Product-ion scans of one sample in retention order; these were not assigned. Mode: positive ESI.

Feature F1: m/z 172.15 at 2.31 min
mz,intensity
125.85,999
172.17,288
89.95,283
88.91,234
153.94,149
155.04,140
144.96,111
115.93,92
130.01,84
151.56,78
143.98,68
71.99,56
130.85,53

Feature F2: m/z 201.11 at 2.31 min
mz,intensity
183.01,999
128.91,564
159.95,200
156.09,128
114.08,119
110.81,109
169.07,77
155.21,74
183.97,71
137.04,55
201.21,55
146.86,53
145.15,52
165.07,51
159.13,46
100.99,46

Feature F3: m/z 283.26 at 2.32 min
mz,intensity
265.33,999
135.11,265
241.92,234
268.38,170
273.69,158
162.97,158
95.09,150
247.62,134
247.10,129
176.88,116
171.38,107
222.17,104
216.93,102
108.86,102
212.00,96
151.05,92
137.20,89
243.03,77

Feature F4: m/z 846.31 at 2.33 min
mz,intensity
828.81,999
486.68,720
810.70,443
828.24,347
648.79,324
648.19,203
325.22,172
829.37,140
749.62,100
504.76,80
827.49,60

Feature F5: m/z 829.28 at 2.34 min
mz,intensity
810.88,999
810.19,436
467.76,231
715.18,131
664.33,113
791.90,113
648.94,78
612.69,51

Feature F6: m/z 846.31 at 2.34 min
mz,intensity
828.43,999
829.91,963
819.92,818
648.77,628
811.64,526
486.25,292
748.89,280
846.64,271
666.58,255
748.13,226
649.33,221
661.35,220
325.13,204
487.89,193
606.34,172
829.40,172
650.06,140
812.19,129

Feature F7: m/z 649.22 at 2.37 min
mz,intensity
631.13,999
486.91,887
486.36,632
632.34,347
586.55,266
613.04,261
619.28,229
398.32,211
630.54,199
497.29,143
403.34,110
325.20,109
288.87,108
550.28,81
413.05,80
508.37,76
353.20,73
558.38,61

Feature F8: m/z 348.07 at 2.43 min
mz,intensity
136.05,999
152.10,336
330.07,258
118.99,99
329.31,94
215.27,73
331.06,70
339.39,52
276.05,51
187.22,48
311.50,48
288.76,47

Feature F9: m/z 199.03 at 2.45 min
mz,intensity
199.12,999
96.97,707
82.99,657
157.99,504
81.01,354
106.89,352
94.96,334
68.92,322
121.03,316
92.92,301
110.94,290
114.03,236
163.07,226
99.88,210
79.02,161
124.97,158
181.01,155
71.94,149

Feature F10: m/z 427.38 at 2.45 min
mz,intensity
268.96,999
287.20,529
129.09,407
409.21,162
410.77,64
186.25,53
147.09,51
292.81,51
385.92,50
336.99,44

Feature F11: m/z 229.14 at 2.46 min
mz,intensity
211.01,999
146.93,580
128.89,421
188.05,181
193.18,157
186.58,98
229.19,90
169.81,67
140.97,58
110.93,56
185.85,42

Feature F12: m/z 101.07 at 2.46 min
mz,intensity
59.90,999
82.96,457
58.83,408
73.83,251
84.15,123
72.89,92
72.05,59
55.95,58

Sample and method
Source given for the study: sea water
MS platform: TSQ Vantage (Thermo Scientific)
Setting: coastal bay, surface water
Material: surface seawater
Method: reverse phase LC, TSQ Vantage SRM, ESI
Title: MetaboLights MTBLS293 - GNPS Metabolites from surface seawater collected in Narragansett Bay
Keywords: sea water
